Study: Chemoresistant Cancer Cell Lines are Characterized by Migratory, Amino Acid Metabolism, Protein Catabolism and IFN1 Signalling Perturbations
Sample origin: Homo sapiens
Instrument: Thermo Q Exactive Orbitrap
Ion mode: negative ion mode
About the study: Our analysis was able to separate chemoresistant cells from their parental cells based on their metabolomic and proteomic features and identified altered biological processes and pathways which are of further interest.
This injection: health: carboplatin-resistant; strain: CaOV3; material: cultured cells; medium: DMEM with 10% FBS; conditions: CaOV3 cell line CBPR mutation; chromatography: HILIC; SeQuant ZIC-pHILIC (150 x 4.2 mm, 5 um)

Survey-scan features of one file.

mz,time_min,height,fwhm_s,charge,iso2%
89.037,10.56,1.0e6,10,-,-
302.044,10.58,1.9e6,29,-,-
176.071,10.58,1.1e6,63,-,-
474.628,10.58,6.6e5,9,-,-
89.020,10.59,3.0e6,9,-,-
403.661,10.61,3.2e6,14,-,-
303.765,10.61,1.5e6,17,-,-
301.767,10.61,1.3e6,14,-,-
187.072,10.61,8.8e5,9,-,-
407.794,10.62,2.1e6,24,-,-
318.724,10.62,1.6e6,19,-,-
387.693,10.62,1.4e6,20,-,-
225.945,10.65,8.3e5,9,-,-
140.978,10.67,7.9e5,9,-,-
103.040,10.67,7.4e5,7,-,-
127.307,10.68,1.3e6,14,-,-
199.134,10.68,1.0e6,14,-,-
278.124,10.70,3.6e6,40,-,-
580.371,10.70,1.9e6,33,-,-
119.035,10.70,1.7e6,5,-,-
474.047,10.70,1.6e6,24,-,-
536.048,10.70,1.1e6,14,-,-
385.023,10.70,9.5e5,17,-,-
324.027,10.71,1.2e6,20,-,-
222.804,10.71,7.2e5,7,-,-
363.041,10.73,2.5e6,26,-,-
603.090,10.73,1.6e6,11,-,-
245.114,10.73,1.2e6,11,-,-
185.994,10.73,1.2e6,30,-,-
221.811,10.73,8.5e5,8,-,-
407.167,10.73,7.9e5,5,-,-
168.027,10.74,2.8e6,33,-,-
128.073,10.74,1.7e6,10,-,-
320.043,10.74,1.5e6,9,-,-
129.027,10.74,6.1e5,8,-,-
130.077,10.76,2.3e6,15,-,-
227.004,10.76,1.4e6,11,-,-
130.103,10.76,1.4e6,14,-,-
259.129,10.76,7.5e5,13,-,-
754.113,10.76,6.5e5,5,-,-
191.013,10.77,1.4e6,23,-,-
581.373,10.77,7.9e5,9,-,-
284.267,10.77,7.4e5,7,-,-
131.042,10.77,6.7e5,9,-,-
225.006,10.79,3.3e6,10,-,-
281.111,10.79,1.3e6,11,-,-
131.084,10.79,1.1e6,11,-,-
225.945,10.79,6.0e5,10,-,-
178.072,10.80,1.8e6,13,-,-
687.071,10.80,9.6e5,13,-,-
190.018,10.80,8.1e5,14,-,-
490.988,10.80,5.5e5,5,-,-
130.079,10.82,1.9e6,12,-,-
130.107,10.82,1.2e6,7,-,-
261.182,10.82,9.1e5,7,-,-
214.069,10.83,1.9e6,18,-,-
137.104,10.83,1.7e6,17,-,-
132.091,10.83,1.3e6,7,-,-
558.029,10.83,1.3e6,10,-,-
256.236,10.83,9.9e5,68,-,-
318.916,10.83,9.7e5,16,-,-
103.040,10.83,8.3e5,4,-,-
677.496,10.83,6.3e5,16,-,-
170.079,10.85,3.1e6,17,-,-
233.999,10.85,2.9e6,24,-,-
363.016,10.85,2.7e6,10,-,-
89.034,10.85,1.3e6,7,-,-
295.999,10.85,1.1e6,8,-,-
407.005,10.85,1.0e6,17,-,-
229.790,10.85,1.0e6,17,-,-
316.918,10.85,9.6e5,9,-,-
229.983,10.85,7.1e5,8,-,-
227.985,10.86,8.5e5,14,-,-
325.829,10.86,6.0e5,5,-,-
428.987,10.88,1.5e6,11,-,-
365.135,10.88,9.0e5,18,-,-
317.981,10.88,6.2e5,7,-,-
361.945,10.89,3.1e6,10,-,-
339.963,10.89,1.8e6,14,-,-
401.937,10.89,1.6e6,8,-,-
89.032,10.89,1.5e6,12,-,-
451.328,10.91,2.2e6,25,1,-
513.328,10.91,2.0e6,19,-,-
89.019,10.91,1.7e6,14,-,-
227.201,10.91,1.2e6,75,-,-
423.946,10.91,5.9e5,7,-,-
103.015,10.92,1.6e6,13,-,-
514.327,10.92,1.1e6,12,-,-
467.909,10.92,1.0e6,6,-,-
243.944,10.92,6.4e5,5,-,-
589.199,10.94,1.1e6,10,-,-
214.798,10.94,1.0e6,8,-,-
116.035,10.94,8.1e5,13,-,-
89.035,10.94,6.5e5,6,-,-
216.830,10.96,4.2e6,69,-,-
225.160,10.96,2.7e6,38,-,-
585.203,10.96,2.7e6,10,1,101
187.072,10.96,1.0e6,14,-,-
216.795,10.96,6.8e5,8,-,-
332.660,10.96,6.8e5,5,-,-
212.800,10.97,5.8e5,9,-,-
199.134,11.02,8.9e5,30,-,-
165.076,11.03,1.9e6,14,-,-
144.030,11.03,1.7e6,12,-,-
305.763,11.03,1.2e6,51,-,-
476.626,11.03,1.1e6,29,-,-
150.962,11.03,7.7e5,37,-,-
126.019,11.03,7.3e5,10,-,-
320.115,11.05,8.2e5,15,-,-
245.942,11.08,7.9e5,22,-,-
168.973,11.09,7.6e5,25,-,-
256.093,11.09,5.9e5,15,-,-
392.697,11.09,5.9e5,21,-,-
89.020,11.11,1.2e6,16,-,-
443.954,11.11,7.3e5,12,-,-
487.305,11.11,6.4e5,11,-,-
272.018,11.12,1.1e6,11,-,-
505.928,11.12,1.0e6,12,-,-
399.964,11.14,1.4e6,13,-,-
294.000,11.14,1.3e6,13,-,-
188.036,11.15,4.1e6,14,-,-
381.699,11.15,3.3e6,45,-,-
232.026,11.15,3.0e6,14,-,-
465.935,11.15,2.0e6,11,-,-
472.629,11.15,2.0e6,25,-,-
359.971,11.15,1.4e6,12,-,-
571.900,11.15,9.3e5,12,-,-
154.057,11.15,6.5e5,12,-,-
247.939,11.15,6.3e5,14,-,-
527.936,11.15,5.7e5,14,-,-
319.076,11.17,9.7e5,10,-,-
470.631,11.17,7.7e5,28,-,-
90.028,11.18,4.6e6,8,-,-
387.693,11.20,2.7e6,46,-,-
303.765,11.20,2.2e6,63,-,-
474.627,11.20,2.0e6,26,-,-
259.129,11.20,6.1e5,12,-,-
494.591,11.23,6.7e5,24,-,-
147.049,11.24,1.1e6,14,-,-
389.691,11.24,5.6e5,27,-,-
403.661,11.27,3.5e6,39,-,-
405.658,11.27,1.9e6,38,-,-
399.665,11.27,1.7e6,40,-,-
301.767,11.27,1.3e6,46,-,-
407.657,11.27,6.0e5,44,-,-
401.663,11.29,4.5e6,38,-,-
492.593,11.29,1.2e6,36,-,-
490.596,11.29,1.0e6,26,-,-
116.050,11.30,6.3e5,20,-,-
168.027,11.32,7.4e5,15,-,-
315.096,11.32,5.7e5,14,-,-
189.040,11.33,3.1e6,17,-,-
436.992,11.33,2.9e6,17,1,-
498.993,11.33,6.8e5,14,-,-
648.920,11.33,6.1e5,18,-,-
476.984,11.35,1.6e6,17,-,-
542.957,11.35,1.4e6,16,-,-
309.046,11.35,1.4e6,15,-,-
418.929,11.35,1.4e6,15,-,-
287.064,11.35,8.8e5,17,-,-
371.020,11.36,3.3e6,18,1,-
216.113,11.36,2.1e6,17,-,-
415.010,11.36,1.3e6,16,-,-
365.947,11.36,1.3e6,18,-,-
176.002,11.38,2.2e6,18,-,-
438.926,11.38,9.9e5,17,-,-
238.095,11.38,6.3e5,18,-,-
118.897,11.39,2.4e6,25,-,-
145.070,11.39,1.9e6,3,-,-
385.944,11.39,1.2e6,15,-,-
238.756,11.39,9.8e5,23,-,-
520.975,11.41,8.6e5,15,-,-
276.799,11.41,6.5e5,34,-,-
236.759,11.44,4.7e6,23,-,-
214.798,11.44,1.8e6,19,-,-
332.659,11.44,8.6e5,15,-,-
471.912,11.47,6.9e5,17,-,-
222.098,11.47,6.7e5,11,-,-
216.795,11.48,1.1e6,22,-,-
212.800,11.50,1.3e6,20,-,-
330.662,11.50,6.8e5,18,-,-
173.006,11.54,2.1e6,104,-,-
145.026,11.54,1.8e6,10,-,-
101.989,11.54,6.1e5,15,-,-
145.095,11.57,5.5e5,15,-,-
145.072,11.59,2.1e6,12,-,-
298.760,11.60,3.7e6,66,-,-
320.115,11.60,1.1e6,10,-,-
206.960,11.60,5.5e5,25,-,-
148.983,11.64,1.2e6,63,-,-
674.799,11.64,5.5e5,6,-,-
248.924,11.65,1.1e6,20,-,-
212.999,11.68,1.5e6,92,-,-
145.007,11.68,8.2e5,6,-,-
144.981,11.68,6.6e5,20,-,-
151.026,11.70,3.6e6,15,-,-
334.874,11.70,6.9e5,21,-,-
514.326,11.71,7.8e5,5,-,-
146.082,11.73,2.2e6,12,-,-
144.171,11.73,1.2e6,9,-,-
